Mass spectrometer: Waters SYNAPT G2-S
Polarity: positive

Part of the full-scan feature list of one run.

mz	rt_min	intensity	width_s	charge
179.143	6.57	2.8e3	24	-
205.122	6.57	2.8e3	25	-
229.159	6.57	2.8e3	17	-
337.163	6.57	2.7e3	20	-
130.050	6.57	2.7e3	24	-
411.234	6.57	2.3e3	29	-
398.065	6.57	2.2e3	17	-
265.179	6.57	2.2e3	58	-
321.167	6.57	2.1e3	33	-
393.224	6.57	2.0e3	66	-
395.240	6.57	1.9e3	54	-
303.157	6.57	1.9e3	49	-
425.179	6.57	1.7e3	29	-
395.205	6.57	1.7e3	54	-
163.112	6.57	1.7e3	44	-
232.997	6.57	1.7e3	45	-
261.147	6.57	1.6e3	75	-
259.169	6.57	1.2e3	58	-
241.196	6.57	1.2e3	61	-
291.194	6.57	1.0e3	51	-
243.138	6.57	8.7e2	41	-
327.161	6.57	7.4e2	25	-
118.065	6.65	2.5e3	58	-
333.205	6.65	1.6e3	29	-
277.178	6.65	1.2e3	25	-
273.185	6.65	1.1e3	54	-
263.164	6.71	2.2e3	46	-
553.261	6.71	2.1e3	24	-
231.139	6.71	2.1e3	29	-
319.152	6.71	1.9e3	41	-
361.198	6.71	1.0e3	32	-
165.128	6.71	9.1e2	37	-
605.290	6.71	8.6e2	16	-
351.178	6.71	8.5e2	32	-
307.152	6.71	8.1e2	32	-
273.147	6.77	2.8e3	20	-
353.247	6.77	1.9e3	44	-
291.157	6.77	1.9e3	49	-
207.175	6.77	1.7e3	32	-
275.200	6.77	1.6e3	62	-
289.180	6.77	1.6e3	29	-
463.193	6.77	1.5e3	44	-
301.142	6.77	1.5e3	53	-
307.189	6.77	1.2e3	49	-
407.203	6.77	1.2e3	58	-
539.281	6.77	8.7e2	41	-
363.216	6.77	7.2e2	36	-
314.176	6.85	2.7e3	29	-
410.268	6.85	2.6e3	25	-
316.194	6.85	2.5e3	24	-
193.122	6.85	2.5e3	41	-
175.112	6.85	2.2e3	20	-
173.133	6.85	2.0e3	58	-
521.199	6.85	1.7e3	37	-
561.338	6.85	1.3e3	20	-
303.196	6.85	9.3e2	44	-
331.189	6.85	6.9e2	37	-
495.220	6.91	2.9e3	46	-
169.104	6.91	2.8e3	17	-
386.289	6.91	2.5e3	17	-
487.230	6.91	2.4e3	24	-
465.208	6.91	1.9e3	74	-
175.148	6.91	1.7e3	86	-
380.243	6.91	1.6e3	32	-
353.194	6.91	1.6e3	63	-
261.185	6.91	1.5e3	61	-
249.185	6.91	1.3e3	61	-
227.179	6.91	9.2e2	54	-
137.096	6.91	7.5e2	32	-
114.066	6.91	5.5e2	62	-
381.314	6.99	2.6e3	22	-
317.211	6.99	2.4e3	20	-
455.224	6.99	2.1e3	20	-
563.283	6.99	2.1e3	13	-
537.266	6.99	1.6e3	37	-
299.199	6.99	1.5e3	54	-
375.214	6.99	1.5e3	83	-
283.170	6.99	1.3e3	20	-
543.325	6.99	7.3e2	24	-
371.184	6.99	6.8e2	33	-
409.219	7.05	2.5e3	58	-
443.224	7.05	2.0e3	20	-
377.229	7.05	1.7e3	66	-
365.195	7.05	1.6e3	20	-
309.205	7.05	1.5e3	41	-
215.180	7.05	1.2e3	57	-
373.197	7.05	9.8e2	53	-
567.276	7.05	5.9e2	25	-
217.122	7.13	2.2e3	90	-
199.148	7.13	2.1e3	28	-
479.223	7.13	1.9e3	25	-
379.211	7.13	1.1e3	45	-
439.228	7.13	1.0e3	45	-
221.190	7.13	9.6e2	17	-
525.266	7.13	6.0e2	44	-
281.226	7.19	2.6e3	49	-
379.245	7.19	1.9e3	17	-
429.242	7.19	1.0e3	12	-
166.085	7.19	9.4e2	44	-
138.056	7.19	8.8e2	28	-
